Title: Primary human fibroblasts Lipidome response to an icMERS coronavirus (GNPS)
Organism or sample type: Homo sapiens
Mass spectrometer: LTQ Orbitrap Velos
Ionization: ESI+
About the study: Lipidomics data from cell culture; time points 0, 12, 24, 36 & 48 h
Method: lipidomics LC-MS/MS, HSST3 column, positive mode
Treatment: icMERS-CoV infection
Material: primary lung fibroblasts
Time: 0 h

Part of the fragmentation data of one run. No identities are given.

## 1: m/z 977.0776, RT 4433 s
{"mz": [960.0714, 959.1628, 942.1680, 941.0941, 921.9542, 653.6554, 652.6406, 651.5996], "i": [9, 100, 12, 8, 2, 20, 15, 7]}

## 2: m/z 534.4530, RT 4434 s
{"mz": [518.2701, 517.5432, 516.5807, 515.6863, 499.5696, 498.4413, 476.4923, 474.7306], "i": [9, 64, 100, 9, 8, 19, 16, 13]}

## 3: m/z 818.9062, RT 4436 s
{"mz": [801.9839, 800.9182, 782.9131, 760.7308, 758.8074, 591.0017, 562.6462, 534.5878, 300.3660, 184.0377], "i": [100, 36, 3, 3, 4, 4, 3, 2, 4, 2]}

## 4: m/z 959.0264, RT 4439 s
{"mz": [942.1340, 941.1874, 940.4691, 924.1185, 923.1451, 906.0940, 899.1389, 885.1135], "i": [42, 14, 5, 100, 4, 13, 2, 4]}

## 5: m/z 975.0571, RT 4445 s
{"mz": [957.0358, 605.9396, 605.3173, 488.2755, 444.9938, 365.8571, 293.2097, 184.0736, 123.1170], "i": [29, 17, 16, 18, 16, 14, 15, 100, 17]}

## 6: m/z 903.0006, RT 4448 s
{"mz": [886.1086, 885.3258, 884.4264, 868.1395, 867.4440, 857.0538, 845.0907, 842.9918, 603.7698], "i": [100, 41, 7, 3, 3, 2, 4, 3, 11]}

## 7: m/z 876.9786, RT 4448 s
{"mz": [876.9756, 858.9648, 857.9621, 620.6987, 619.6955, 592.6677, 591.6641, 564.6360, 563.6323, 562.6295], "i": [100, 18, 21, 8, 19, 7, 17, 9, 26, 11]}

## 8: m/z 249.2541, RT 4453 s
{"mz": [132.1383, 118.1228], "i": [100, 39]}

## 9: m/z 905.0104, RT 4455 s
{"mz": [888.9066, 888.0671, 887.0804, 869.7372, 847.0543, 605.7004, 604.7750, 603.7399, 577.7690, 548.7310], "i": [3, 100, 37, 3, 3, 12, 3, 7, 3, 3]}

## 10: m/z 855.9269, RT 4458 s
{"mz": [838.8147, 838.0035, 829.1594, 800.0210, 786.0166, 772.1302, 757.9753, 715.9559, 701.9395, 687.8453], "i": [23, 100, 16, 9, 10, 10, 8, 9, 8, 9]}

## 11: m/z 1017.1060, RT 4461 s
{"mz": [1000.2350, 999.1780, 982.3323, 980.9655, 961.1803, 957.0963, 948.9861, 938.1724, 870.8531, 717.8373], "i": [100, 74, 33, 10, 11, 19, 15, 10, 9, 10]}

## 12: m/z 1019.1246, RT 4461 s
{"mz": [1013.7764, 826.7944, 811.0694, 768.9462, 472.1218, 449.8057, 351.1340, 349.4218, 212.9558, 123.1173], "i": [100, 75, 96, 78, 86, 79, 90, 79, 79, 80]}

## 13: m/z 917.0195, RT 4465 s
{"mz": [901.1892, 900.0426, 898.9490, 883.5217, 882.0939, 881.2878, 859.0786, 858.0200, 857.1232, 854.7574], "i": [3, 100, 47, 5, 13, 7, 3, 4, 7, 3]}

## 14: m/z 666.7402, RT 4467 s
{"mz": [648.9836, 647.9890], "i": [13, 100]}

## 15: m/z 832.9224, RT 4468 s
{"mz": [816.0088, 815.0171, 773.7499, 772.8833, 465.4867, 356.3273, 355.1017, 300.3715, 282.2250, 281.1212], "i": [100, 91, 7, 7, 6, 40, 30, 37, 9, 7]}

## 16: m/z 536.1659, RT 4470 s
{"mz": [415.0368, 359.0287, 344.9766, 341.0179, 299.0620, 281.0514, 223.0636, 221.0844, 167.0556, 149.0450], "i": [36, 15, 24, 7, 100, 55, 10, 9, 17, 51]}

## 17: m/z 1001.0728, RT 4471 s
{"mz": [745.2653, 721.6476, 670.6594, 533.0444, 463.2534, 375.2073, 337.9991, 301.1201, 220.8974, 140.1472], "i": [81, 79, 91, 87, 93, 95, 86, 88, 98, 100]}

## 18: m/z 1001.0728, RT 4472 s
{"mz": [985.0081, 984.1945, 983.2217, 969.0795, 966.2791, 965.3812, 948.3478, 941.0923, 927.2444, 538.6265], "i": [14, 43, 70, 9, 100, 15, 22, 13, 15, 8]}

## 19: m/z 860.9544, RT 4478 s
{"mz": [844.6140, 843.9811, 842.9452, 826.0669, 824.8760, 800.7482, 608.5640], "i": [4, 100, 22, 4, 4, 3, 4]}

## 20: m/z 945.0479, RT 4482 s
{"mz": [928.1233, 927.1686, 926.4839, 910.1681, 909.1826, 886.9670, 885.7125, 884.6722], "i": [100, 33, 9, 5, 3, 4, 3, 3]}

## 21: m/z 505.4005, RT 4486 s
{"mz": [496.9795, 488.4685, 487.4823, 469.5663, 459.4613, 447.3525, 445.3775, 417.0597, 411.3415, 283.1454], "i": [25, 13, 100, 13, 10, 14, 14, 9, 8, 12]}

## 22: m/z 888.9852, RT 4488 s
{"mz": [888.9919, 854.2804, 486.0333, 368.0511, 343.3323, 300.3307, 264.0093, 231.0241, 184.0735, 111.9888], "i": [100, 4, 4, 4, 4, 5, 4, 4, 13, 4]}

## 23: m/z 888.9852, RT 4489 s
{"mz": [872.0309, 870.9359, 859.9448, 854.9974, 853.9717, 852.8109, 830.0416, 829.0936, 608.8146, 338.4051], "i": [100, 56, 4, 7, 10, 3, 7, 19, 4, 7]}

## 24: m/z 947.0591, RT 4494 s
{"mz": [938.3813, 930.1180, 929.2018, 928.2622, 911.9775, 887.9547, 886.9763, 860.0547, 788.7568, 469.6852], "i": [3, 100, 52, 6, 3, 4, 7, 3, 2, 2]}

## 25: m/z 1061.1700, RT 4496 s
{"mz": [900.3496, 829.7281, 670.3036, 551.4346, 538.2979, 379.4053, 243.0822, 184.8344, 166.1334, 121.9941], "i": [80, 83, 83, 74, 77, 89, 100, 78, 74, 82]}

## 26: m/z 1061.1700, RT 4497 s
{"mz": [1044.2286, 1043.2491, 1026.3879, 1025.3264, 1003.1182, 1002.0167, 1000.9589, 980.2944, 737.8611], "i": [10, 100, 8, 3, 4, 3, 3, 3, 3]}

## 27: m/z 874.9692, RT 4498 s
{"mz": [874.9693, 857.9601, 856.9585, 618.6905, 590.6603, 562.6290, 186.0798, 185.0764, 184.0735, 111.1159], "i": [100, 1, 4, 2, 2, 3, 1, 2, 11, 1]}

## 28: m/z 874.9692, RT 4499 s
{"mz": [858.0996, 857.0269, 840.1221, 619.8788, 618.9753, 601.6907, 590.9191, 577.6697, 575.6751, 562.7905], "i": [100, 50, 5, 4, 5, 5, 4, 7, 6, 7]}

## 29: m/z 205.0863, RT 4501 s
{"mz": [188.2030, 187.1814, 164.1343, 161.1719, 159.1961, 149.9821, 149.1724, 144.1051, 131.1243, 55.0107], "i": [3, 100, 15, 6, 3, 5, 67, 5, 21, 4]}

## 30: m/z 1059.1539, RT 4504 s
{"mz": [1042.9813, 1042.2059, 1041.1439, 1024.3678, 1023.3052, 1006.3960, 998.6582, 984.6207, 807.8009, 806.7729], "i": [7, 100, 89, 31, 7, 11, 15, 9, 15, 14]}

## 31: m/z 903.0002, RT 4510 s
{"mz": [886.0981, 885.1921, 884.5791, 843.4427, 647.9027, 646.9185, 603.6375, 601.6606, 591.7913, 590.8782], "i": [100, 38, 4, 2, 3, 8, 11, 3, 4, 12]}

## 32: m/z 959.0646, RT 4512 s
{"mz": [942.7909, 942.0955, 941.0398, 927.1199, 924.2225, 923.2074, 901.1161, 900.0209, 898.7168, 824.1488], "i": [4, 100, 41, 5, 18, 9, 3, 5, 12, 3]}

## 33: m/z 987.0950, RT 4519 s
{"mz": [987.0942, 822.6370, 603.5527, 423.8198, 366.2833, 247.9450, 221.0143, 111.1163, 109.1014, 97.1012], "i": [100, 16, 21, 15, 17, 14, 17, 19, 21, 37]}

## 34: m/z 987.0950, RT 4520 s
{"mz": [987.0950, 971.2021, 970.1653, 969.2390, 968.0541, 952.2306, 951.2472, 927.8964, 927.0034, 622.5028], "i": [67, 3, 100, 52, 3, 4, 7, 4, 7, 3]}

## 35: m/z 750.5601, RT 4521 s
{"mz": [733.6941, 732.6395, 715.7382, 694.9083, 692.5231, 690.6565, 607.0962, 390.3768, 364.3937, 301.3082], "i": [21, 100, 9, 8, 11, 12, 7, 29, 35, 11]}

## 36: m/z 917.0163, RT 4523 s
{"mz": [917.0139, 898.9979, 806.4678, 646.6794, 309.2679, 224.1016, 170.8100, 168.8757, 127.9531, 106.9038], "i": [100, 17, 10, 11, 10, 11, 11, 11, 11, 12]}

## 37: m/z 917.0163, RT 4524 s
{"mz": [907.9199, 900.1272, 899.0061, 882.3584, 881.6375, 880.7465, 858.8198, 857.7739, 857.0660, 620.0455], "i": [5, 100, 61, 10, 6, 6, 4, 4, 10, 4]}

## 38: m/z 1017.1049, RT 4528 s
{"mz": [1000.2507, 999.3303, 982.5022, 959.0962, 957.8628, 957.1473, 777.0118, 745.8494, 622.4513, 476.6685], "i": [100, 29, 4, 3, 7, 10, 3, 3, 3, 3]}

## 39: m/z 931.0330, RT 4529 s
{"mz": [914.1741, 913.1072, 896.0601, 895.1215, 887.1156, 886.5016, 871.9219, 871.1783, 618.9165, 603.6961], "i": [100, 63, 9, 6, 5, 7, 5, 9, 12, 7]}

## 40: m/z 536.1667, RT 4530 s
{"mz": [415.0370, 359.0291, 344.9768, 341.0183, 299.0622, 281.0515, 223.0638, 221.0843, 167.0556, 149.0451], "i": [43, 16, 21, 7, 100, 55, 10, 10, 16, 49]}

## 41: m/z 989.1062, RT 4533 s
{"mz": [973.0400, 972.2001, 971.0443, 957.1663, 953.9576, 952.8325, 931.2246, 930.1985, 929.2467, 689.8499], "i": [4, 100, 29, 5, 5, 6, 5, 4, 6, 4]}

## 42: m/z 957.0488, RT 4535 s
{"mz": [957.0490, 633.5065, 561.6044, 151.1493, 137.1340, 123.1168, 111.1163, 109.1016, 97.1011, 95.0854], "i": [100, 4, 4, 4, 4, 6, 5, 10, 4, 5]}

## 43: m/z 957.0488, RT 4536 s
{"mz": [940.0980, 938.9453, 927.2915, 922.0541, 921.0009, 912.8456, 898.1096, 897.0773, 869.0464, 614.7959], "i": [100, 46, 6, 18, 7, 7, 10, 13, 5, 5]}

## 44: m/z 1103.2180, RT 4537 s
{"mz": [1086.2070, 1085.1953, 1071.4617, 1067.4972, 1048.4326, 1044.2162, 977.1621, 771.6050, 723.6282, 524.4535], "i": [58, 100, 18, 32, 36, 32, 20, 23, 21, 20]}

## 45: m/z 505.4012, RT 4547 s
{"mz": [496.9961, 488.4358, 487.4614, 469.4339, 461.3746, 447.3613, 446.5071, 445.2920, 429.5121, 283.0834], "i": [26, 8, 100, 12, 6, 17, 5, 26, 7, 14]}

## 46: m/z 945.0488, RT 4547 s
{"mz": [945.0463, 865.2669, 652.3636, 505.3734, 501.6599, 279.9850, 261.0173, 151.9924, 111.1171, 97.1010], "i": [100, 12, 16, 12, 14, 11, 13, 11, 17, 14]}

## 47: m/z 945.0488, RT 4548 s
{"mz": [928.8524, 928.0958, 927.1044, 926.1812, 915.2338, 910.0551, 899.1538, 894.7531, 885.8163, 884.7007], "i": [5, 100, 33, 4, 2, 6, 3, 2, 7, 5]}

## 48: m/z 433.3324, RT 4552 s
{"mz": [416.2803, 415.3589, 322.9304, 321.9296, 320.9241, 318.9112, 289.0417, 275.1727, 141.1233, 127.1463], "i": [16, 32, 75, 13, 100, 20, 33, 33, 23, 12]}

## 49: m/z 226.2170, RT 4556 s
{"mz": [209.1250, 208.2045, 168.0448, 167.1024, 166.1024, 150.0917, 141.0933, 123.0789, 100.1363, 86.0920], "i": [24, 34, 7, 100, 48, 26, 26, 9, 30, 37]}

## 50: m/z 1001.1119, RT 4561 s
{"mz": [984.1376, 983.1196, 972.7457, 965.1364, 948.3169, 941.8440, 940.9293, 938.3445, 659.7237, 564.6877], "i": [76, 100, 11, 18, 11, 19, 34, 30, 10, 11]}

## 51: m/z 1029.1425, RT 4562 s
{"mz": [1012.0469, 1010.9958, 995.6650, 994.1332, 987.1873, 970.2614, 969.0316, 967.1080, 941.0308, 912.9482], "i": [74, 100, 16, 21, 20, 14, 16, 18, 12, 13]}

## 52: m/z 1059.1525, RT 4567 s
{"mz": [1042.3240, 1041.4540, 1025.8226, 1024.3680, 1002.0670, 999.1572, 957.8776, 905.1492, 885.5228, 760.9128], "i": [100, 19, 3, 6, 6, 3, 6, 4, 4, 4]}

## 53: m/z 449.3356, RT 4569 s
{"mz": [433.1906, 432.4138, 431.3976, 391.3406, 389.2661, 308.2534, 291.2292, 290.2234, 142.0794, 141.0731], "i": [13, 21, 100, 20, 20, 16, 67, 47, 35, 50]}

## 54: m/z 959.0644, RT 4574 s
{"mz": [959.0652, 941.0558, 929.7521, 656.7364, 646.7210, 572.3820, 369.7052, 146.8739, 131.9335, 121.0281], "i": [100, 6, 2, 2, 6, 2, 2, 2, 2, 2]}

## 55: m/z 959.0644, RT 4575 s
{"mz": [942.1682, 941.0114, 924.1699, 923.2053, 912.9137, 901.0076, 899.9701, 898.9591, 646.9259, 633.8149], "i": [100, 74, 13, 6, 6, 8, 6, 21, 7, 6]}

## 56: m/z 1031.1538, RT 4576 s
{"mz": [1014.1804, 1013.0717, 1012.0234, 998.0648, 986.9877, 974.2490, 971.0592, 944.5074, 874.3866, 849.7621], "i": [100, 57, 10, 10, 11, 10, 16, 14, 11, 9]}

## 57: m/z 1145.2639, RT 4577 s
{"mz": [1145.2678, 1128.1873, 1127.3289, 1100.4431, 1085.8586, 1070.2911, 1057.7844, 893.7063, 892.9087, 794.8556], "i": [100, 14, 20, 6, 6, 7, 6, 18, 11, 7]}

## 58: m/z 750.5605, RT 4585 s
{"mz": [733.6567, 732.7305, 731.9138, 715.7819, 690.6953, 663.8263, 662.6926, 390.3270, 387.3431, 364.4001], "i": [26, 100, 17, 13, 30, 15, 17, 35, 30, 37]}

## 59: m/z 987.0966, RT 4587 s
{"mz": [970.9332, 970.1997, 968.9962, 951.3834, 928.9000, 927.9221, 926.9060, 687.7841, 678.7435, 659.7792], "i": [8, 100, 44, 8, 5, 8, 6, 5, 5, 7]}

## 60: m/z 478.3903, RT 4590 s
{"mz": [461.3964, 460.4477, 459.4662, 443.3364, 436.4708, 432.4170, 420.4797, 419.4133, 418.3912, 415.4639], "i": [63, 100, 23, 15, 16, 11, 11, 19, 22, 10]}

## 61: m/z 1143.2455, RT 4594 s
{"mz": [1126.3569, 1125.3738, 1113.7036, 1113.0565, 1109.3282, 1107.6040, 1083.1632, 891.7252, 843.9659, 639.5389], "i": [64, 100, 16, 16, 16, 17, 16, 27, 18, 14]}

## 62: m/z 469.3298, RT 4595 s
{"mz": [455.2859, 452.4133, 451.3929, 450.7719, 434.3293, 423.3863, 410.3654, 409.4381, 383.3539, 329.2412], "i": [18, 78, 100, 30, 16, 16, 25, 33, 17, 38]}

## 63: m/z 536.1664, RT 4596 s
{"mz": [503.1078, 476.8707, 415.0370, 359.0291, 344.9768, 299.0621, 281.0515, 223.0637, 167.0557, 149.0450], "i": [12, 11, 54, 16, 11, 100, 57, 9, 12, 40]}

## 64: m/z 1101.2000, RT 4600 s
{"mz": [1092.4539, 1085.1616, 1084.3325, 1083.2654, 1066.3833, 1048.3971, 1047.0052, 1041.0778, 1010.9049, 918.9712], "i": [4, 3, 100, 17, 3, 4, 3, 5, 4, 3]}

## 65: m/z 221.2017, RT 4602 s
{"mz": [203.1281, 193.1079, 191.1629, 179.1665, 177.1947, 165.1537, 163.1964, 161.0673, 137.0961, 113.9269], "i": [100, 19, 4, 39, 11, 21, 20, 18, 4, 4]}

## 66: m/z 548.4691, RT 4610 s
{"mz": [354.2741, 337.2598, 306.1358, 151.8818, 137.9051, 134.9398, 133.0854, 123.0330, 120.9961, 110.1457], "i": [58, 55, 61, 53, 64, 55, 100, 51, 57, 58]}

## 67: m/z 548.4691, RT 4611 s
{"mz": [531.4649, 530.5268, 529.5568, 489.4453, 488.4866, 475.4654, 471.3661, 463.2916, 380.3125, 362.3035], "i": [53, 100, 8, 8, 17, 72, 14, 5, 7, 6]}

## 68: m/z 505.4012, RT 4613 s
{"mz": [497.0481, 488.5871, 487.4733, 469.4599, 447.3777, 445.4307, 417.2711, 283.1950, 282.0726, 281.1605], "i": [20, 15, 100, 12, 22, 13, 11, 14, 11, 14]}

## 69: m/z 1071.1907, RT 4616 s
{"mz": [1054.1714, 1053.1550, 1041.2408, 1039.3378, 1033.5364, 1014.0243, 1011.8545, 1011.0592, 983.4124, 715.0718], "i": [100, 63, 15, 8, 10, 14, 8, 18, 8, 7]}

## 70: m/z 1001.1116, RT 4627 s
{"mz": [984.1869, 983.1802, 957.1641, 955.4481, 942.8204, 941.8617, 940.9095, 923.0396, 907.1370, 885.1238], "i": [83, 100, 21, 18, 13, 15, 21, 11, 12, 16]}

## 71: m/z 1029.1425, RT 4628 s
{"mz": [1012.1736, 1010.9500, 999.2427, 993.3032, 984.6185, 969.9437, 968.9570, 954.7704, 953.2450, 884.8378], "i": [100, 83, 19, 21, 13, 20, 15, 14, 19, 12]}

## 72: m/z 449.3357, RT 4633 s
{"mz": [433.2510, 432.4048, 431.3577, 391.3318, 309.2913, 308.3259, 291.2059, 290.2166, 289.2136, 142.1376], "i": [14, 22, 100, 15, 24, 22, 83, 76, 20, 23]}

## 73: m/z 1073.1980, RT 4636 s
{"mz": [1056.2451, 1055.2217, 1038.5065, 1015.8136, 1015.0197, 1014.0157, 1013.0771, 927.9199, 829.8101, 487.5139], "i": [100, 90, 14, 13, 42, 27, 13, 13, 14, 15]}

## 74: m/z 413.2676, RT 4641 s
{"mz": [396.2987, 395.3167, 355.2173, 354.3571, 353.2374, 302.1844, 301.1206, 273.2474, 269.1674, 255.2322], "i": [24, 79, 13, 10, 11, 11, 100, 21, 19, 34]}

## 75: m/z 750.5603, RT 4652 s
{"mz": [733.8361, 732.7936, 714.8708, 692.6327, 690.7339, 626.7964, 609.6510, 390.4484, 387.2136, 364.3848], "i": [33, 100, 21, 21, 36, 15, 23, 34, 27, 45]}

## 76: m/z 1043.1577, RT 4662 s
{"mz": [1043.1655, 1026.1012, 1025.0237, 1011.5718, 1009.4833, 985.0322, 984.0963, 983.1975, 968.9514, 755.8229], "i": [100, 29, 41, 12, 8, 6, 8, 34, 13, 6]}

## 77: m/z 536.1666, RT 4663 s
{"mz": [503.1076, 476.8705, 415.0370, 359.0288, 344.9767, 299.0621, 281.0515, 223.0636, 167.0556, 149.0450], "i": [12, 15, 55, 16, 12, 100, 56, 9, 13, 38]}

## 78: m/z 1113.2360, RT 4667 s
{"mz": [1104.8719, 1096.2310, 1095.1875, 1056.8042, 1053.1472, 1051.0778, 1044.2047, 971.1918, 939.0643, 827.9590], "i": [27, 26, 100, 35, 41, 24, 21, 23, 34, 26]}

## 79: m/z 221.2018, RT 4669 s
{"mz": [221.2013, 193.1220, 192.1623, 179.1064, 165.0550, 160.9269, 151.1230, 117.9210], "i": [100, 1, 1, 1, 1, 2, 1, 1]}

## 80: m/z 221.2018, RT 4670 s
{"mz": [203.1321, 193.0997, 165.1262, 163.1420, 161.0782, 149.0959, 139.0962, 137.1709, 135.1734, 121.0516], "i": [100, 24, 4, 13, 33, 6, 5, 6, 7, 7]}

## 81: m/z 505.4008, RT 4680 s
{"mz": [497.0502, 488.4155, 487.4843, 447.4101, 445.5220, 417.1591, 283.1105, 282.0312, 281.1559, 265.1129], "i": [34, 27, 100, 11, 9, 10, 15, 5, 8, 6]}

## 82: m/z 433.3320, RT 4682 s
{"mz": [322.9161, 320.9194, 212.9465, 210.9501, 208.9531, 98.9844], "i": [3, 6, 4, 26, 21, 100]}

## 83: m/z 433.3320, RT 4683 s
{"mz": [416.2812, 415.3494, 322.9203, 320.9315, 293.1008, 289.1027, 275.1192, 211.0122, 141.0895, 127.1462], "i": [12, 24, 79, 100, 9, 28, 29, 10, 12, 15]}

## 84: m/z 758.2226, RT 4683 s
{"mz": [429.0890, 415.0368, 359.0289, 355.0703, 341.0178, 299.0620, 281.0514, 221.0845, 184.0734, 149.0450], "i": [27, 45, 47, 39, 25, 82, 45, 24, 100, 33]}

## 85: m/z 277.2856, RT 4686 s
{"mz": [260.2058, 259.1872, 221.2636, 203.0526, 147.0222, 146.1321, 132.1275], "i": [3, 12, 5, 6, 2, 100, 36]}

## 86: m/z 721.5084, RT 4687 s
{"mz": [705.6697, 704.8224, 703.8162, 702.9561, 686.6244, 685.6995, 661.3976, 636.3964, 595.5276, 184.0716], "i": [17, 51, 100, 21, 21, 19, 46, 12, 16, 11]}

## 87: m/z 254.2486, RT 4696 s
{"mz": [237.2482, 236.1906, 226.2481, 211.9887, 197.2401, 195.2078, 178.2010, 169.1500, 142.1559, 114.1438], "i": [46, 100, 12, 50, 14, 99, 20, 14, 14, 41]}

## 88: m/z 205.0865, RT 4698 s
{"mz": [202.1987, 190.8539, 188.1851, 187.1914, 164.0389, 149.0760, 145.1318, 135.0245, 123.1469, 69.1012], "i": [13, 10, 11, 41, 25, 100, 7, 9, 11, 10]}

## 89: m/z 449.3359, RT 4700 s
{"mz": [440.8360, 433.2442, 432.3560, 431.4336, 389.3387, 309.3625, 308.3101, 291.1668, 290.1748, 142.1099], "i": [18, 26, 16, 100, 32, 21, 23, 92, 61, 32]}

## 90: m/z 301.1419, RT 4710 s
{"mz": [286.1989, 284.3004, 283.2459, 266.3339, 255.2925, 242.2545, 241.1074, 227.2486, 219.8148, 207.2562], "i": [9, 13, 100, 15, 11, 10, 24, 10, 9, 13]}

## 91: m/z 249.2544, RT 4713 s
{"mz": [132.1384, 118.1228], "i": [100, 37]}

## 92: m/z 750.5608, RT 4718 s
{"mz": [733.7092, 732.8322, 692.5626, 690.0770, 665.7726, 626.6517, 466.3214, 390.3724, 387.3586, 364.4102], "i": [39, 100, 18, 33, 24, 23, 15, 38, 20, 37]}

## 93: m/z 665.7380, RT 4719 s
{"mz": [665.7374, 647.7273, 646.7230, 357.3929, 356.3893, 353.3976, 352.3943, 339.3833, 338.3785], "i": [100, 15, 15, 3, 7, 24, 55, 1, 3]}

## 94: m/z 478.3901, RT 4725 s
{"mz": [460.4218, 419.8528, 406.7251, 360.8385, 322.9149, 304.9048, 281.9125, 254.9110, 123.1169, 109.1017], "i": [4, 100, 4, 48, 30, 14, 4, 5, 4, 5]}

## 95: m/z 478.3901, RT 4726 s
{"mz": [461.4162, 460.4178, 443.3444, 435.4606, 421.3932, 420.2231, 419.2191, 418.2078, 417.4310, 404.3502], "i": [73, 100, 18, 12, 11, 12, 23, 17, 11, 11]}

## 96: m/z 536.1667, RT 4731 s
{"mz": [476.8704, 417.8571, 415.0367, 359.0287, 344.9766, 299.0620, 281.0513, 223.0635, 167.0555, 149.0450], "i": [13, 11, 43, 16, 21, 100, 56, 10, 16, 47]}

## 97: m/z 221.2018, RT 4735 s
{"mz": [221.2012, 193.1222, 165.0546, 160.9267], "i": [100, 1, 1, 2]}

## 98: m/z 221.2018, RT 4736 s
{"mz": [203.2264, 180.0409, 179.1552, 165.1790, 163.1447, 161.0794, 151.1328, 133.0993, 121.1206, 111.0891], "i": [100, 9, 25, 10, 25, 27, 8, 7, 10, 7]}

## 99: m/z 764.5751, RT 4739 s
{"mz": [748.7015, 747.7324, 746.8362, 729.6085, 728.5730, 705.8129, 679.6556, 623.6696, 579.7242, 521.5261], "i": [15, 48, 100, 31, 15, 24, 37, 47, 14, 20]}

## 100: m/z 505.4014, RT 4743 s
{"mz": [496.9296, 489.1951, 488.3760, 487.4774, 469.5546, 447.3927, 446.2987, 445.3124, 417.3129, 283.1197], "i": [11, 9, 24, 100, 8, 15, 11, 14, 6, 6]}
